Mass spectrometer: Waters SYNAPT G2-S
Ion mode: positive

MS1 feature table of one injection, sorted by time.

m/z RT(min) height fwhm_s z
184.0736 1.85 3.0e5 18 -
623.5015 1.85 1.6e5 18 1
766.5321 1.85 1.2e5 13 -
790.5360 1.85 7.2e4 13 -
754.5347 1.85 5.9e4 21 -
744.5512 1.85 5.7e4 26 -
768.5493 1.85 5.4e4 21 -
599.5014 1.85 4.7e4 14 1
627.5318 1.85 3.2e4 14 -
784.4938 1.85 1.3e4 35 -
575.5009 1.85 1.2e4 18 -
740.4614 1.85 1.1e4 30 -
496.3384 1.91 5.5e6 14 -
478.3278 1.91 2.3e5 14 -
497.2343 1.91 1.6e5 12 1
541.2601 1.91 1.3e5 12 1
585.2866 1.91 1.0e5 12 1
478.2923 1.91 3.3e4 26 -
805.4158 1.91 3.3e4 23 -
519.3246 1.91 3.1e4 26 -
849.4435 1.91 2.9e4 23 -
385.2728 1.91 2.4e4 14 -
630.3157 1.91 2.1e4 12 -
133.0863 1.91 1.3e4 51 -
460.2821 1.91 1.3e4 26 -
525.2851 1.91 1.1e4 12 -
455.2089 1.91 1.0e4 33 -
177.1123 1.91 8.6e3 47 -
277.1043 1.99 1.7e4 33 -
478.2610 1.99 1.6e4 25 -
497.3026 1.99 8.7e3 17 -
480.2767 2.05 2.0e5 17 1
596.2986 2.05 4.8e4 17 -
496.2710 2.05 3.7e4 25 1
321.1302 2.05 3.5e4 33 1
498.2865 2.05 3.1e4 17 -
552.2373 2.05 1.0e4 21 -
460.2505 2.05 9.7e3 25 1
305.1569 2.05 9.2e3 26 -
355.2627 2.05 8.0e3 12 -
